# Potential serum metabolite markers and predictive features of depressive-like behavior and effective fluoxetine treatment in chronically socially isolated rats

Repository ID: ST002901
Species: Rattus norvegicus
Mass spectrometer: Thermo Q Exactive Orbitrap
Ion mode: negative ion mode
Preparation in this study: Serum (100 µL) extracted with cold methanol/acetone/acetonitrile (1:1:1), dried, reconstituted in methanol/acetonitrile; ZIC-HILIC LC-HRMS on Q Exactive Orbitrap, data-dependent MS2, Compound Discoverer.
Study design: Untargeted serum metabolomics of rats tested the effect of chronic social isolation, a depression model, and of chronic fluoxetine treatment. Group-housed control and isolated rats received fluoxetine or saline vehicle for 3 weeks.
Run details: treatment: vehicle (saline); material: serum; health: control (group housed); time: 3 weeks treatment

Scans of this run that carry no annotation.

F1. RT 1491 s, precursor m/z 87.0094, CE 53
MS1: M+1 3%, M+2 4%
50.0183[207]
52.3150[233]
64.5928[258]
70.3383[258]
76.4589[270]
80.2966[245]
87.0095[999]

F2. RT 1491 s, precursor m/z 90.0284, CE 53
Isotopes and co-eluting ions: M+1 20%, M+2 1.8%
56.9029[43]
70.6183[47]
84.9900[65]
90.0284[999]

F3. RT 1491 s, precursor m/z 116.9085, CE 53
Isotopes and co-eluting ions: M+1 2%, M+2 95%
55.5318[250]
55.8361[230]
56.2735[236]
73.0296[271]
99.9268[999]

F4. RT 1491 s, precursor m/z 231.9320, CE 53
55.3563[813]
60.3011[812]
65.1188[893]
66.8469[793]
83.8391[919]
88.3501[922]
139.4613[866]
139.5027[999]
178.9809[898]
212.6220[925]

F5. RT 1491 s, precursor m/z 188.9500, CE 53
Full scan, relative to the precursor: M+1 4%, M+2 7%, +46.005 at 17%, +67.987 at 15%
51.0295[801]
112.1494[759]
127.0862[790]
143.8853[936]
144.9611[999]
161.9520[792]
187.0082[799]

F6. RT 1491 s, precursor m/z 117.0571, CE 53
51.6806[518]
58.6725[460]
62.3471[542]
73.0296[793]
99.9270[999]

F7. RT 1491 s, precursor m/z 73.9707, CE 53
65.3473[999]

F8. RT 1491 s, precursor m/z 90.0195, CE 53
53.4961[999]

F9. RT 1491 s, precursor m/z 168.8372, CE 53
95.8621[890]
103.0808[884]
128.1605[999]
151.8217[940]

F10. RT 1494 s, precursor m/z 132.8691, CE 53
59.4884[101]
59.7924[86]
62.5268[97]
78.2339[87]
96.5036[91]
110.3084[112]
132.8693[999]

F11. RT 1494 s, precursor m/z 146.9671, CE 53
61.9883[999]
80.6245[36]
89.0251[70]
89.7482[34]
91.9744[35]

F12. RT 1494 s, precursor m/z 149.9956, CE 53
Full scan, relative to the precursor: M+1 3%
50.8307[794]
59.5131[765]
71.5400[865]
77.4839[894]
86.2031[999]
97.2595[926]
98.4653[897]
134.2101[975]

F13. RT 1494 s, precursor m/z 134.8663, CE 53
76.7228[84]
76.8748[75]
78.6302[79]
79.2838[77]
91.9754[107]
93.4730[81]
123.4812[80]
134.8668[999]

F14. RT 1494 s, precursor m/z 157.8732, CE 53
57.9756[999]
91.9760[169]
101.9645[140]
157.8735[328]

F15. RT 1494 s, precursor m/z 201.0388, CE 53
69.4130[366]
71.3628[437]
78.4530[397]
89.0250[999]
102.2719[483]
122.7222[422]
127.8039[520]
133.9393[446]
157.9761[457]
197.2618[476]

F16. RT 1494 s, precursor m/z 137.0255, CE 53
65.0398[323]
93.0354[999]
114.1246[336]

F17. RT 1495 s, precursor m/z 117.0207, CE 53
71.0504[713]
73.0297[450]
99.9268[999]

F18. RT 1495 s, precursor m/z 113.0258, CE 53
59.1435[56]
66.9114[55]
68.9958[999]
72.5257[62]

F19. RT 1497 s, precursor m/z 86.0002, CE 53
70.8473[259]
78.3955[284]
86.0000[999]

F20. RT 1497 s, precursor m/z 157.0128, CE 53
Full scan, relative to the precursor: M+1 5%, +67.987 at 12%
59.9118[115]
70.2615[154]
89.0250[999]
140.0083[161]
147.5901[142]

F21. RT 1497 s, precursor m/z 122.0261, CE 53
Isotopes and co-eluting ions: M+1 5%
61.9883[650]
66.0844[385]
91.9750[545]
94.0307[794]
100.0170[433]
122.0263[999]

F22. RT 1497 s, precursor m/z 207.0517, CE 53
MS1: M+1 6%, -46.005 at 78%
56.4328[745]
63.2973[886]
75.6363[928]
123.3627[999]
168.2167[962]

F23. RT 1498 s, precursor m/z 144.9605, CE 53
121.6416[999]
138.9788[801]

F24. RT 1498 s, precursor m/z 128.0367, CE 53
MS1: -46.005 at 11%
51.4040[493]
60.1565[465]
66.0914[520]
73.2938[524]
74.4531[590]
94.6866[518]
111.3066[525]
128.0369[999]

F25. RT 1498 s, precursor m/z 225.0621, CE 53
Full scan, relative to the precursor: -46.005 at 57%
64.8986[999]
74.2760[929]
112.9887[867]
156.6160[931]

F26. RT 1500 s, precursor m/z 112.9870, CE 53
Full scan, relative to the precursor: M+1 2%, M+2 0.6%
51.3516[40]
54.8713[39]
68.4386[57]
68.9957[999]
72.7611[48]
81.9273[52]

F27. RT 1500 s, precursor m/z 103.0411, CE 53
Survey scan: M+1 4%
57.0345[395]
59.0137[999]
73.0297[484]
103.0413[696]

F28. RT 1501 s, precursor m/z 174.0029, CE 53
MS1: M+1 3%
54.0755[88]
61.9883[999]
83.9147[111]
91.9769[120]
128.1343[117]

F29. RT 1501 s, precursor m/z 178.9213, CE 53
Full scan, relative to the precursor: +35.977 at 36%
51.7475[431]
52.9335[515]
57.9756[999]
59.7066[538]
74.2409[495]
159.6311[557]

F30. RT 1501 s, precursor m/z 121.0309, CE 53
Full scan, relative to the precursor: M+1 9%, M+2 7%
53.5513[138]
72.9940[178]
88.6206[195]
95.3160[172]
121.0306[999]

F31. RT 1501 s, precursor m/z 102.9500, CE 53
57.0344[216]
59.0137[999]
73.0295[409]

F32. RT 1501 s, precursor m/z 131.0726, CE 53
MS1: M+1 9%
51.6167[418]
71.2734[420]
79.0839[474]
83.3350[488]
85.0665[999]
86.5854[494]
104.8065[469]
119.4744[483]
131.0729[874]

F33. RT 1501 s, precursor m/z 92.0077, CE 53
56.0039[834]
58.1290[836]
74.0073[999]
82.6530[894]
89.3361[927]

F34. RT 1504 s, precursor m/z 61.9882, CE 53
61.9883[999]

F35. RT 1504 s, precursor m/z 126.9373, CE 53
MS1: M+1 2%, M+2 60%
54.5493[310]
55.7551[421]
58.4084[309]
58.7272[302]
66.2304[328]
82.9466[999]
88.7771[416]
90.4851[367]
101.1532[420]
104.0361[408]

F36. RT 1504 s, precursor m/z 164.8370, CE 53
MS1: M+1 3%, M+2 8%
86.0756[391]
89.0809[433]
141.1578[430]
164.8370[999]

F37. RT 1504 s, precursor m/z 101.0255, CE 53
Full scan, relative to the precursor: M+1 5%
52.7334[940]
60.3626[932]
63.0504[894]
84.8862[999]

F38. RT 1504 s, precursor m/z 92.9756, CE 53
60.2557[917]
64.8153[956]
85.2119[930]
89.2953[999]

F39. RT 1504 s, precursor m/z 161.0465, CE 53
109.2777[818]
129.2607[999]
151.9497[925]

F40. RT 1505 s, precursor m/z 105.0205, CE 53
62.2210[980]
78.9157[999]
79.0296[971]

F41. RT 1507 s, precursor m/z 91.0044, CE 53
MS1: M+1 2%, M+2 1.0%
54.7803[998]
54.8886[798]
61.0254[951]
69.3937[999]
85.0428[996]

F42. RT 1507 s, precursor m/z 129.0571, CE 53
50.7141[235]
53.1618[245]
53.9806[236]
58.7609[241]
65.1852[251]
84.9438[999]
97.0403[346]
106.8319[260]

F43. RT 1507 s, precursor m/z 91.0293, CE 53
56.9934[632]
77.9537[658]
78.0046[683]
91.0293[999]

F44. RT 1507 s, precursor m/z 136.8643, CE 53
71.5594[250]
79.0788[201]
93.0354[625]
135.3341[282]
136.8640[999]

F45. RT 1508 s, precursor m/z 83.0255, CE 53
57.8788[413]
67.8674[396]
68.6051[410]
78.7989[446]
83.0255[999]

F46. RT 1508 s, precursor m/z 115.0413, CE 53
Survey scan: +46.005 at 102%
50.8521[985]
55.6915[832]
61.5345[889]
100.6611[999]

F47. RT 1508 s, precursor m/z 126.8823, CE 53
60.3936[210]
63.4789[206]
65.0520[237]
82.9465[999]
91.8724[276]
97.4019[240]

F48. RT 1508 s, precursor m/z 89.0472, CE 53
71.0139[999]
87.0095[682]

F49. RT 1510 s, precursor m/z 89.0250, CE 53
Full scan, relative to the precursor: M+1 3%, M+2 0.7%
71.0140[24]
87.0095[14]
89.0252[999]

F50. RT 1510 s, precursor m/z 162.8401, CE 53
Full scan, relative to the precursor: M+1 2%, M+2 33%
72.0329[203]
83.0809[138]
84.0316[171]
91.9750[191]
162.8401[999]

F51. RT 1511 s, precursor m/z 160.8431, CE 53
67.0168[98]
73.0297[111]
85.4521[112]
160.8434[999]

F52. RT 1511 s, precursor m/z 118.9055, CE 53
64.1910[853]
69.5387[821]
79.8127[775]
88.8458[942]
90.9440[979]
92.6651[957]
113.7296[999]

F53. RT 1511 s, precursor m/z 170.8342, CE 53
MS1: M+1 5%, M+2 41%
53.6353[497]
59.6722[475]
72.4123[423]
104.9603[422]
114.9394[452]
170.8347[999]

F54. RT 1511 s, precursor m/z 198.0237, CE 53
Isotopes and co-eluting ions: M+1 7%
52.0782[695]
61.9883[975]
63.9626[999]
166.8896[961]
198.0249[959]

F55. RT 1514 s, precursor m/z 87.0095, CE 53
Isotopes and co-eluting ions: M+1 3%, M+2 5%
56.1755[264]
58.8329[288]
87.0096[999]

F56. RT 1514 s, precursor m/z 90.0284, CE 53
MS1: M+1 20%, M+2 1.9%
76.5125[51]
77.6828[52]
80.2317[45]
80.7125[47]
90.0285[999]

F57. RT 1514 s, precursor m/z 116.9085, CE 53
73.0297[513]
99.9267[999]
102.8640[403]

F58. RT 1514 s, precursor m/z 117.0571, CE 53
69.0387[342]
71.0504[543]
99.9268[999]
114.9668[353]
117.0572[455]

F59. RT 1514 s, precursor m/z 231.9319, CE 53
90.0481[642]
99.9264[999]
198.1889[732]
200.2320[687]
208.1052[741]

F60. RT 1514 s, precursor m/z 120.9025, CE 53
56.2119[701]
61.4175[991]
81.9089[916]
118.0314[999]

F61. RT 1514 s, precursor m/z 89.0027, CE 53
71.0140[999]
72.9931[238]
87.0094[757]

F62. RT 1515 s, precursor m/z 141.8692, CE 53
51.7575[671]
54.5149[707]
55.4445[710]
61.5450[757]
63.1823[846]
70.2174[999]
89.8444[924]
102.1520[819]
103.0191[853]
109.6885[919]
121.9031[915]

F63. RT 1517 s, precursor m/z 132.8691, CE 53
73.7147[79]
94.0966[97]
102.1385[82]
126.8230[89]
132.8693[999]
